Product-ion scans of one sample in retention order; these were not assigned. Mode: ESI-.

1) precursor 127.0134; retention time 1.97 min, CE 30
# mz	Relative intensity
41.999	548
72.943	441
79.957	420
80.965	161
84.010	186
84.020	292
95.952	168
98.036	187
99.995	383
127.014	999

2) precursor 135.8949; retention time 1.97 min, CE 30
# mz	Relative intensity
109.942	999

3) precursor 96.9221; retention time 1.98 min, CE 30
# mz	Relative intensity
41.999	61
44.998	12
60.993	246
61.988	18
68.014	19
77.969	11
78.959	58
78.966	18
96.922	999

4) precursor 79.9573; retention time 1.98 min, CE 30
# mz	Relative intensity
40.609	91
64.116	83
79.957	999

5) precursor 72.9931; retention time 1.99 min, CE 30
# mz	Relative intensity
44.998	281
55.837	44
63.539	42
72.993	999

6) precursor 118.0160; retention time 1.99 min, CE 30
# mz	Relative intensity
59.014	367
66.010	204
73.029	149
89.024	116
90.010	432
118.016	999

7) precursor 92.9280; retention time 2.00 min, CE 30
# mz	Relative intensity
65.014	37
66.010	39
92.928	999

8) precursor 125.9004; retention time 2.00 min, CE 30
# mz	Relative intensity
41.999	375
70.946	149
72.943	448
79.957	282
84.021	153
95.952	197
98.037	164
99.994	239
125.900	999

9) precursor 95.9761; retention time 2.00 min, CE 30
# mz	Relative intensity
41.015	100
41.999	144
60.993	365
65.010	81
68.014	87
76.970	821
77.970	85
78.959	91
79.958	123
95.976	999

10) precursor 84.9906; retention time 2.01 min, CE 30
# mz	Relative intensity
40.007	111
41.999	151
71.073	64
84.991	999

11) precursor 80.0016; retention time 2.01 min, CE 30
# mz	Relative intensity
78.919	225
79.018	225
79.023	72
79.957	548
80.002	999

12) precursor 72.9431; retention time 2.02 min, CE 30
# mz	Relative intensity
42.477	194
44.998	936
68.514	200
72.943	999

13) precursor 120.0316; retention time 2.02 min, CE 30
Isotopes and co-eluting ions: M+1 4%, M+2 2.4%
# mz	Relative intensity
61.988	71
79.957	823
94.981	999

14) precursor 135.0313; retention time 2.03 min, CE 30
# mz	Relative intensity
109.942	999

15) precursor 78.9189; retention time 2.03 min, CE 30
# mz	Relative intensity
48.984	93
59.323	95
65.514	91
65.704	91
78.919	999

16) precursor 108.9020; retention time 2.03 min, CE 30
# mz	Relative intensity
41.999	10
65.015	24
66.010	194
67.030	20
70.946	20
72.943	45
79.957	9
108.902	999

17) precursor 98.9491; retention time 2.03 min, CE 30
# mz	Relative intensity
55.019	124
60.993	223
61.988	76
98.949	999

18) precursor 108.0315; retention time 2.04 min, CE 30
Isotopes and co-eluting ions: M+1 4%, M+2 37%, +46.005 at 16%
# mz	Relative intensity
66.010	999
108.032	552

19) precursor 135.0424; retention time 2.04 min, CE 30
# mz	Relative intensity
109.942	999

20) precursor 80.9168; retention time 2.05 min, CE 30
# mz	Relative intensity
79.957	615
80.002	788
80.917	991
80.965	999

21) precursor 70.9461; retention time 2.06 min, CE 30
# mz	Relative intensity
43.019	137
47.205	148
52.092	128
52.848	140
70.946	999

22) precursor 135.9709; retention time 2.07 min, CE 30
# mz	Relative intensity
109.942	999

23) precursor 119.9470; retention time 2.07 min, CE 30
# mz	Relative intensity
41.015	79
61.988	493
65.015	55
66.010	185
79.957	362
89.966	40
93.021	999
119.947	49

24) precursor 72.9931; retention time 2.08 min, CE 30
# mz	Relative intensity
42.558	41
44.998	235
47.609	49
47.808	45
50.944	52
52.440	51
62.197	40
72.993	999

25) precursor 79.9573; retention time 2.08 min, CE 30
# mz	Relative intensity
40.040	110
51.905	119
54.616	117
74.778	109
78.387	105
79.957	999

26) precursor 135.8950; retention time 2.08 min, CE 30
# mz	Relative intensity
109.942	999

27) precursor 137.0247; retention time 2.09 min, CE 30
# mz	Relative intensity
109.942	999
110.946	61
111.938	937

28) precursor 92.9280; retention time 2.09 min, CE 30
# mz	Relative intensity
65.014	30
66.010	36
92.928	999

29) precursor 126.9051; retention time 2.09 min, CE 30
# mz	Relative intensity
41.015	114
41.999	168
70.946	140
72.943	257
79.958	196
83.050	104
84.020	119
98.036	204
99.994	121
126.905	999

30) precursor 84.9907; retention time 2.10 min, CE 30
# mz	Relative intensity
40.019	109
41.014	79
41.999	105
84.991	999

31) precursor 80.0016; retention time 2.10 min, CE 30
# mz	Relative intensity
78.919	226
79.018	262
79.957	504
80.002	999

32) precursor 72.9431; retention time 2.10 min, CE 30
# mz	Relative intensity
44.998	999
48.838	181
57.665	169
58.992	175
60.171	148
70.833	174
72.943	742

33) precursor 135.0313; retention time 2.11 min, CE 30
# mz	Relative intensity
109.942	999

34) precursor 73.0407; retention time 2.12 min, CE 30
# mz	Relative intensity
40.799	210
44.998	999
73.040	340

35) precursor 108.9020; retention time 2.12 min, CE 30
# mz	Relative intensity
45.034	48
55.066	39
60.908	40
66.010	209
108.902	999

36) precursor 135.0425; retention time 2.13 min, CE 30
# mz	Relative intensity
109.942	999

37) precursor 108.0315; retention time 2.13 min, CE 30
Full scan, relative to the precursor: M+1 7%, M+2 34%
# mz	Relative intensity
42.001	157
65.014	280
66.010	999
70.946	184
108.031	879

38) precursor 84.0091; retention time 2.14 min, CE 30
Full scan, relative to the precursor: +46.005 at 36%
# mz	Relative intensity
41.015	999
84.009	379

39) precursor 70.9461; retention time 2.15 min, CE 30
# mz	Relative intensity
40.887	126
42.090	128
45.616	140
70.946	999

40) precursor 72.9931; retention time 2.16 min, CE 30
# mz	Relative intensity
44.998	257
72.993	999

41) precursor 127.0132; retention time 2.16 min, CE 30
# mz	Relative intensity
41.015	252
41.999	473
72.943	568
79.957	314
82.030	265
84.009	229
84.021	244
95.953	309
98.037	268
127.014	999

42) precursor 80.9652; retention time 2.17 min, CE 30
# mz	Relative intensity
55.946	91
80.965	999

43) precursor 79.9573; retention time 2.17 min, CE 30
# mz	Relative intensity
45.617	135
55.705	121
79.957	999

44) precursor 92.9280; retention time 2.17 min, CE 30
# mz	Relative intensity
65.015	29
66.010	42
92.928	999

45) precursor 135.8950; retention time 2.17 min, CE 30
# mz	Relative intensity
109.942	999

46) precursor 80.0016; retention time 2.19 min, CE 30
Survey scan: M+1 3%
# mz	Relative intensity
56.961	59
80.002	999

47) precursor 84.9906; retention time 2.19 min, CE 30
# mz	Relative intensity
40.007	95
41.998	159
84.991	999

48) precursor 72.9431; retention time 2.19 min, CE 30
# mz	Relative intensity
44.998	801
46.391	155
49.617	180
62.571	161
72.943	999

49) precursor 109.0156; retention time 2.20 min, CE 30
# mz	Relative intensity
66.010	386
109.016	999

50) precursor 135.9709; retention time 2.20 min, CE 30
# mz	Relative intensity
109.942	999

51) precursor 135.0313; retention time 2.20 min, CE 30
# mz	Relative intensity
109.942	999

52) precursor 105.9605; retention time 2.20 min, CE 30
# mz	Relative intensity
59.997	321
65.015	109
67.881	63
105.961	999

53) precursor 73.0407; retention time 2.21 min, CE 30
# mz	Relative intensity
44.998	999
51.506	203
53.233	203
56.438	212
73.041	486

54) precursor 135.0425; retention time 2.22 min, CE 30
# mz	Relative intensity
109.942	999

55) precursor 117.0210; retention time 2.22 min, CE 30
# mz	Relative intensity
59.014	174
66.010	55
71.014	132
73.029	108
90.010	171
99.926	199
117.021	999

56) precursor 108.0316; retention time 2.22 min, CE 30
# mz	Relative intensity
65.015	182
66.010	999
90.086	124
108.032	714

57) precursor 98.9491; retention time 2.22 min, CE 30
# mz	Relative intensity
55.019	240
60.993	179
61.989	98
98.949	999

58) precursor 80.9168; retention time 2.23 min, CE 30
# mz	Relative intensity
79.958	692
80.002	999
80.917	913
80.965	957
81.006	96

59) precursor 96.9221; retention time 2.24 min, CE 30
# mz	Relative intensity
41.999	115
60.993	185
78.959	53
96.922	999

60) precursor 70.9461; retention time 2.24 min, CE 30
# mz	Relative intensity
51.849	117
70.946	999

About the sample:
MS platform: Thermo Orbitrap Exploris 120
Run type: pooled QC
Sample: material: Tumor cells; chromatography: HILIC; ACQUITY UPLC BEH Amide (150 x 2.1 mm, 1.7 μm)
Dataset: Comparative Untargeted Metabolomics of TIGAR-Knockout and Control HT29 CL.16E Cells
